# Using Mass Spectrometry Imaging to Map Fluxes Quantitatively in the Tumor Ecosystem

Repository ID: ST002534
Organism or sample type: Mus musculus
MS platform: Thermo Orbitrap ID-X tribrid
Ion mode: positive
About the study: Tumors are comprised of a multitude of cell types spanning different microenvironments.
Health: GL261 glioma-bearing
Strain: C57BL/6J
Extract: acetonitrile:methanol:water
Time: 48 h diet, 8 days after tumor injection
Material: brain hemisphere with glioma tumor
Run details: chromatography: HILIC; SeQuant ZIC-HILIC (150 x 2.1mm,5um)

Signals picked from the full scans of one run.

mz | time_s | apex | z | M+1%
93.040 | 452 | 1.5e4 | - | -
273.037 | 452 | 1.3e4 | - | -
250.093 | 452 | 8.7e3 | - | -
223.070 | 452 | 8.0e3 | - | -
100.076 | 452 | 7.6e3 | - | -
298.097 | 452 | 7.1e3 | - | -
262.140 | 452 | 5.8e3 | - | -
72.081 | 452 | 5.6e3 | - | -
665.582 | 452 | 5.4e3 | - | -
190.067 | 452 | 2.4e3 | - | -
219.005 | 454 | 3.3e4 | - | -
145.134 | 454 | 1.2e4 | - | -
237.016 | 454 | 9.9e3 | - | -
188.070 | 454 | 7.9e3 | - | -
103.075 | 454 | 5.9e3 | - | -
147.113 | 454 | 5.0e3 | - | -
399.133 | 454 | 4.9e3 | - | -
278.994 | 456 | 4.5e4 | - | -
245.057 | 456 | 2.3e4 | - | -
138.091 | 456 | 2.0e4 | - | -
158.154 | 456 | 2.0e4 | - | -
144.101 | 456 | 1.9e4 | - | -
84.081 | 456 | 1.9e4 | - | -
280.990 | 456 | 1.8e4 | - | -
303.048 | 456 | 1.7e4 | - | -
93.045 | 456 | 1.7e4 | - | -
91.054 | 456 | 7.2e3 | - | -
346.124 | 456 | 7.0e3 | - | -
131.118 | 456 | 6.9e3 | - | -
111.055 | 456 | 6.6e3 | - | -
665.039 | 456 | 6.0e3 | - | -
106.052 | 456 | 5.9e3 | - | -
202.228 | 456 | 5.2e3 | - | -
235.004 | 456 | 5.1e3 | - | -
258.145 | 456 | 2.5e3 | - | -
589.045 | 458 | 4.2e4 | 1 | 14
268.104 | 458 | 3.3e4 | - | -
276.155 | 458 | 2.8e4 | - | -
245.027 | 458 | 2.3e4 | - | -
567.062 | 458 | 2.1e4 | 1 | 21
422.036 | 458 | 1.7e4 | - | -
103.131 | 458 | 1.7e4 | - | -
134.027 | 458 | 8.1e3 | - | -
502.987 | 458 | 5.5e3 | - | -
219.134 | 458 | 5.3e3 | - | -
170.117 | 458 | 5.1e3 | - | -
611.026 | 460 | 1.2e4 | - | -
121.086 | 460 | 1.0e4 | - | -
364.050 | 460 | 8.2e3 | - | -
132.065 | 460 | 4.2e3 | - | -
290.146 | 460 | 4.2e3 | - | -
124.076 | 460 | 3.6e3 | - | -
173.477 | 462 | 1.7e4 | - | -
386.038 | 462 | 7.9e3 | - | -
505.084 | 462 | 7.7e3 | - | -
214.099 | 462 | 4.7e3 | - | -
93.034 | 462 | 3.7e3 | - | -
442.043 | 464 | 4.3e4 | - | -
749.105 | 464 | 2.7e4 | 1 | 22
150.128 | 464 | 1.1e4 | - | -
153.041 | 464 | 1.1e4 | - | -
522.009 | 464 | 9.2e3 | - | -
787.090 | 464 | 9.2e3 | - | -
132.056 | 464 | 7.9e3 | - | -
188.176 | 464 | 6.9e3 | - | -
617.823 | 464 | 6.3e3 | - | -
486.006 | 464 | 5.4e3 | - | -
91.016 | 464 | 5.4e3 | - | -
80.045 | 464 | 5.4e3 | - | -
163.133 | 464 | 5.1e3 | - | -
575.153 | 464 | 4.9e3 | - | -
408.107 | 464 | 4.8e3 | - | -
562.011 | 464 | 4.8e3 | - | -
581.986 | 464 | 3.9e3 | - | -
124.039 | 464 | 3.8e3 | - | -
105.055 | 464 | 3.6e3 | - | -
108.068 | 464 | 3.1e3 | - | -
228.196 | 464 | 2.8e3 | - | -
427.095 | 466 | 3.2e4 | 1 | 16
408.029 | 466 | 2.4e4 | - | -
170.092 | 466 | 2.1e4 | - | -
157.080 | 466 | 2.0e4 | - | -
90.091 | 466 | 1.5e4 | - | -
121.966 | 466 | 1.4e4 | - | -
402.021 | 466 | 1.2e4 | - | -
540.030 | 466 | 1.0e4 | - | -
90.055 | 466 | 9.9e3 | - | -
506.006 | 466 | 8.5e3 | - | -
543.991 | 466 | 8.5e3 | - | -
72.081 | 466 | 6.8e3 | - | -
115.087 | 466 | 6.4e3 | - | -
250.051 | 466 | 5.4e3 | - | -
194.117 | 466 | 4.2e3 | - | -
424.003 | 466 | 3.9e3 | - | -
116.037 | 466 | 3.5e3 | - | -
123.055 | 468 | 3.9e4 | - | -
136.062 | 468 | 3.2e4 | - | -
464.025 | 468 | 1.7e4 | - | -
538.084 | 468 | 1.5e4 | - | -
106.086 | 468 | 1.5e4 | - | -
145.134 | 468 | 1.2e4 | - | -
124.087 | 468 | 9.5e3 | - | -
357.123 | 468 | 7.8e3 | - | -
232.140 | 468 | 7.0e3 | - | -
103.075 | 468 | 6.5e3 | - | -
128.953 | 468 | 5.7e3 | - | -
449.077 | 468 | 5.2e3 | - | -
74.060 | 468 | 4.3e3 | - | -
138.066 | 468 | 3.7e3 | - | -
565.972 | 468 | 3.5e3 | - | -
144.065 | 468 | 3.4e3 | - | -
417.161 | 468 | 2.9e3 | - | -
110.070 | 470 | 3.3e4 | - | -
83.060 | 470 | 3.2e4 | - | -
158.154 | 470 | 1.9e4 | - | -
121.086 | 470 | 1.1e4 | - | -
618.073 | 470 | 7.3e3 | - | -
128.071 | 470 | 6.1e3 | - | -
261.121 | 470 | 4.9e3 | - | -
706.083 | 470 | 4.8e3 | - | -
198.124 | 470 | 3.5e3 | - | -
102.127 | 472 | 6.6e4 | - | -
88.111 | 472 | 3.9e4 | - | -
98.984 | 472 | 2.0e4 | - | -
84.044 | 472 | 1.7e4 | - | -
95.060 | 472 | 1.6e4 | - | -
128.953 | 472 | 1.4e4 | - | -
265.056 | 472 | 1.1e4 | - | -
194.988 | 472 | 1.0e4 | - | -
278.125 | 472 | 9.9e3 | - | -
330.073 | 472 | 7.3e3 | - | -
426.991 | 472 | 7.2e3 | - | -
132.055 | 472 | 6.1e3 | - | -
278.063 | 472 | 5.1e3 | - | -
157.074 | 472 | 4.2e3 | - | -
150.055 | 472 | 4.1e3 | - | -
97.991 | 472 | 4.0e3 | - | -
360.868 | 472 | 3.6e3 | - | -
112.087 | 472 | 3.5e3 | - | -
173.081 | 472 | 2.9e3 | - | -
134.081 | 472 | 2.8e3 | - | -
129.102 | 472 | 2.7e3 | - | -
283.019 | 474 | 4.6e4 | - | -
299.085 | 474 | 3.2e4 | 1 | 15
243.074 | 474 | 2.7e4 | - | -
213.073 | 474 | 2.5e4 | - | -
81.044 | 474 | 2.4e4 | - | -
173.478 | 474 | 2.1e4 | - | -
305.001 | 474 | 1.7e4 | - | -
220.925 | 474 | 1.5e4 | - | -
360.996 | 474 | 1.3e4 | - | -
339.014 | 474 | 1.2e4 | - | -
621.193 | 474 | 1.1e4 | - | -
375.115 | 474 | 1.1e4 | - | -
304.294 | 474 | 9.6e3 | - | -
127.039 | 474 | 9.0e3 | - | -
260.076 | 474 | 7.9e3 | - | -
225.016 | 474 | 7.1e3 | - | -
290.098 | 474 | 6.3e3 | - | -
102.055 | 474 | 6.2e3 | - | -
203.139 | 474 | 6.1e3 | - | -
145.097 | 474 | 5.7e3 | - | -
320.109 | 474 | 5.3e3 | - | -
684.256 | 474 | 4.9e3 | - | -
222.149 | 474 | 4.0e3 | - | -
154.123 | 474 | 3.3e3 | - | -
338.886 | 474 | 3.3e3 | - | -
159.112 | 474 | 3.3e3 | - | -
148.080 | 474 | 3.2e3 | - | -
128.082 | 474 | 3.1e3 | - | -
127.050 | 474 | 3.0e3 | - | -
120.081 | 474 | 2.9e3 | - | -
102.126 | 476 | 4.2e4 | - | -
277.096 | 476 | 1.7e4 | - | -
621.319 | 476 | 1.0e4 | - | -
90.055 | 476 | 8.3e3 | - | -
164.930 | 476 | 6.8e3 | - | -
617.947 | 476 | 6.8e3 | - | -
89.060 | 476 | 6.6e3 | - | -
321.067 | 476 | 6.4e3 | - | -
157.028 | 476 | 4.7e3 | - | -
287.038 | 476 | 3.7e3 | - | -
193.133 | 476 | 3.6e3 | - | -
115.123 | 476 | 3.5e3 | - | -
124.059 | 476 | 3.1e3 | - | -
529.985 | 477 | 3.8e4 | 1 | 11
709.935 | 477 | 2.5e4 | - | -
263.087 | 477 | 1.9e4 | - | -
621.444 | 477 | 1.5e4 | - | -
103.131 | 477 | 1.4e4 | - | -
567.970 | 477 | 9.5e3 | - | -
589.010 | 477 | 5.9e3 | - | -
285.069 | 477 | 4.4e3 | - | -
298.903 | 477 | 4.3e3 | - | -
529.972 | 479 | 1.3e4 | - | -
507.991 | 479 | 1.1e4 | - | -
242.638 | 479 | 1.0e4 | - | -
551.967 | 479 | 9.2e3 | - | -
589.952 | 479 | 7.0e3 | - | -
507.987 | 479 | 5.7e3 | - | -
333.058 | 479 | 4.6e3 | - | -
551.954 | 479 | 3.7e3 | - | -
213.070 | 479 | 2.7e3 | - | -
744.083 | 481 | 3.5e4 | 1 | 34
234.077 | 481 | 2.9e4 | - | -
93.045 | 481 | 2.8e4 | - | -
130.159 | 481 | 1.7e4 | - | -
828.089 | 481 | 1.6e4 | - | -
205.118 | 481 | 1.5e4 | - | -
198.953 | 481 | 1.4e4 | - | -
827.923 | 481 | 1.4e4 | 3 | 102
123.100 | 481 | 9.3e3 | - | -
120.065 | 481 | 8.0e3 | - | -
164.930 | 481 | 7.8e3 | - | -
106.053 | 481 | 6.4e3 | - | -
484.277 | 481 | 6.3e3 | - | -
130.086 | 481 | 6.1e3 | - | -
365.105 | 481 | 5.0e3 | - | -
242.907 | 481 | 3.9e3 | - | -
97.991 | 481 | 3.9e3 | - | -
126.066 | 481 | 3.6e3 | - | -
618.943 | 481 | 3.4e3 | - | -
306.306 | 481 | 3.3e3 | - | -
144.927 | 481 | 3.2e3 | - | -
259.042 | 483 | 2.3e4 | - | -
710.221 | 483 | 2.2e4 | - | -
190.107 | 483 | 1.5e4 | - | -
249.072 | 483 | 1.3e4 | - | -
148.058 | 483 | 1.1e4 | - | -
621.570 | 483 | 1.0e4 | - | -
103.075 | 483 | 7.0e3 | - | -
118.065 | 483 | 6.1e3 | - | -
149.063 | 483 | 4.5e3 | - | -
110.060 | 483 | 3.1e3 | - | -
75.010 | 483 | 2.3e3 | - | -
238.038 | 485 | 2.5e4 | - | -
74.096 | 485 | 1.2e4 | - | -
828.423 | 485 | 9.2e3 | - | -
621.695 | 485 | 7.4e3 | - | -
111.055 | 485 | 5.5e3 | - | -
192.050 | 485 | 5.4e3 | - | -
252.946 | 485 | 3.9e3 | - | -
142.939 | 485 | 2.9e3 | - | -
178.122 | 485 | 2.2e3 | - | -
710.078 | 487 | 3.8e4 | - | -
349.062 | 487 | 2.6e4 | - | -
709.792 | 487 | 1.8e4 | - | -
149.064 | 487 | 1.6e4 | - | -
408.161 | 487 | 1.5e4 | - | -
121.966 | 487 | 1.5e4 | - | -
327.071 | 487 | 1.5e4 | - | -
269.077 | 487 | 1.3e4 | - | -
709.648 | 487 | 8.9e3 | 1 | 37
88.076 | 487 | 7.4e3 | - | -
371.044 | 487 | 6.8e3 | - | -
89.060 | 487 | 6.5e3 | - | -
188.176 | 487 | 5.5e3 | - | -
275.037 | 487 | 4.2e3 | - | -
621.068 | 487 | 4.1e3 | - | -
347.058 | 487 | 4.0e3 | - | -
539.121 | 487 | 3.9e3 | - | -
242.284 | 487 | 3.6e3 | - | -
98.060 | 487 | 3.5e3 | - | -
235.080 | 487 | 2.6e3 | - | -
84.044 | 489 | 3.8e4 | - | -
187.000 | 489 | 2.4e4 | - | -
208.982 | 489 | 2.3e4 | - | -
538.168 | 489 | 2.2e4 | - | -
287.087 | 489 | 2.1e4 | - | -
98.984 | 489 | 1.9e4 | - | -
230.964 | 489 | 1.5e4 | - | -
102.055 | 489 | 1.4e4 | - | -
264.977 | 489 | 1.2e4 | - | -
286.959 | 489 | 1.1e4 | - | -
350.156 | 489 | 1.1e4 | - | -
710.507 | 489 | 1.1e4 | - | -
289.053 | 489 | 1.0e4 | - | -
241.082 | 489 | 9.9e3 | - | -
158.045 | 489 | 9.5e3 | - | -
121.086 | 489 | 9.1e3 | - | -
404.026 | 489 | 9.0e3 | - | -
140.995 | 489 | 7.8e3 | - | -
363.151 | 489 | 7.2e3 | - | -
91.054 | 489 | 7.1e3 | - | -
447.029 | 489 | 5.7e3 | - | -
88.039 | 489 | 5.4e3 | - | -
475.203 | 489 | 4.6e3 | - | -
319.064 | 491 | 2.6e4 | - | -
635.142 | 491 | 2.0e4 | - | -
259.092 | 491 | 1.5e4 | - | -
710.365 | 491 | 1.4e4 | - | -
590.090 | 491 | 1.3e4 | - | -
131.118 | 491 | 9.0e3 | - | -
120.065 | 491 | 6.8e3 | - | -
279.686 | 491 | 5.7e3 | - | -
377.069 | 491 | 4.9e3 | - | -
151.096 | 491 | 4.5e3 | - | -
107.060 | 491 | 3.8e3 | - | -
105.070 | 491 | 2.7e3 | - | -
198.952 | 493 | 6.3e4 | - | -
151.075 | 493 | 4.1e4 | 1 | 11
307.083 | 493 | 2.2e4 | - | -
669.079 | 493 | 2.0e4 | 1 | 25
276.930 | 493 | 1.5e4 | - | -
444.032 | 493 | 1.4e4 | - | -
168.102 | 493 | 1.1e4 | - | -
362.964 | 493 | 8.1e3 | - | -
354.908 | 493 | 6.0e3 | - | -
100.076 | 493 | 6.0e3 | - | -
279.071 | 493 | 5.2e3 | - | -
151.074 | 493 | 5.1e3 | - | -
258.920 | 495 | 1.3e4 | - | -
121.086 | 495 | 1.1e4 | - | -
91.054 | 495 | 7.3e3 | - | -
160.097 | 495 | 5.8e3 | - | -
104.107 | 495 | 5.2e3 | - | -
99.055 | 495 | 4.3e3 | - | -
438.855 | 495 | 3.8e3 | - | -
113.107 | 495 | 3.6e3 | - | -
141.051 | 495 | 2.8e3 | - | -
212.092 | 497 | 5.0e4 | - | -
352.926 | 497 | 4.1e4 | - | -
249.072 | 497 | 1.6e4 | - | -
178.975 | 497 | 1.5e4 | - | -
245.077 | 497 | 1.3e4 | - | -
236.934 | 497 | 6.4e3 | - | -
139.018 | 497 | 4.5e3 | - | -
291.082 | 497 | 4.2e3 | - | -
97.076 | 497 | 3.8e3 | - | -
214.099 | 497 | 2.8e3 | - | -
101.107 | 497 | 1.9e3 | - | -
176.967 | 499 | 6.3e4 | - | -
158.959 | 499 | 3.4e4 | - | -
144.980 | 499 | 1.5e4 | - | -
528.884 | 499 | 6.7e3 | - | -
257.973 | 499 | 3.2e3 | - | -
80.024 | 499 | 2.4e3 | - | -
352.925 | 501 | 2.4e4 | - | -
121.966 | 501 | 1.5e4 | - | -
104.107 | 501 | 7.4e3 | - | -
199.180 | 501 | 6.8e3 | - | -
202.968 | 501 | 4.3e3 | - | -
317.015 | 501 | 3.5e3 | - | -
164.067 | 501 | 3.5e3 | - | -
729.810 | 501 | 3.1e3 | - | -
257.978 | 503 | 3.8e4 | 1 | 9
198.950 | 503 | 1.4e4 | - | -
352.921 | 503 | 8.1e3 | - | -
199.987 | 503 | 8.0e3 | - | -
299.004 | 503 | 7.9e3 | - | -
123.964 | 503 | 7.9e3 | - | -
528.887 | 503 | 6.9e3 | - | -
157.028 | 503 | 5.8e3 | - | -
193.995 | 504 | 1.1e4 | - | -
392.915 | 504 | 7.8e3 | - | -
139.018 | 504 | 5.9e3 | - | -
103.075 | 504 | 5.1e3 | - | -
123.040 | 504 | 4.4e3 | - | -
100.112 | 504 | 3.6e3 | - | -
88.233 | 504 | 3.5e3 | - | -
134.012 | 504 | 3.1e3 | - | -
704.863 | 506 | 5.9e4 | 1 | 6
552.845 | 506 | 5.5e4 | - | -
550.881 | 506 | 4.7e4 | - | -
550.868 | 506 | 1.2e4 | - | -
123.080 | 506 | 6.1e3 | - | -
116.002 | 506 | 4.7e3 | - | -
97.005 | 506 | 3.3e3 | - | -
742.810 | 506 | 2.8e3 | - | -
200.128 | 506 | 2.6e3 | - | -
185.076 | 506 | 2.3e3 | - | -
728.809 | 508 | 3.1e4 | - | -
726.845 | 508 | 1.9e4 | - | -
411.918 | 508 | 1.7e4 | - | -
275.988 | 508 | 1.5e4 | - | -
880.827 | 508 | 1.4e4 | - | -
374.905 | 508 | 1.4e4 | - | -
239.967 | 508 | 1.4e4 | - | -
255.945 | 508 | 1.0e4 | - | -
89.060 | 508 | 7.1e3 | - | -
97.991 | 508 | 6.8e3 | - | -
100.076 | 508 | 6.7e3 | - | -
280.994 | 508 | 6.4e3 | - | -
141.051 | 508 | 5.9e3 | - | -
273.955 | 508 | 5.6e3 | - | -
566.846 | 508 | 5.4e3 | - | -
217.998 | 508 | 4.1e3 | - | -
176.961 | 508 | 3.9e3 | - | -
154.123 | 508 | 3.6e3 | - | -
152.082 | 508 | 3.2e3 | - | -
116.037 | 508 | 2.9e3 | - | -
188.176 | 508 | 2.3e3 | - | -
202.180 | 510 | 2.0e4 | 1 | 15
122.095 | 510 | 1.8e4 | - | -
89.115 | 510 | 6.6e3 | - | -
414.862 | 510 | 5.6e3 | - | -
456.909 | 510 | 4.8e3 | - | -
78.009 | 510 | 4.4e3 | - | -
167.154 | 510 | 2.1e3 | - | -
212.092 | 512 | 6.6e4 | - | -
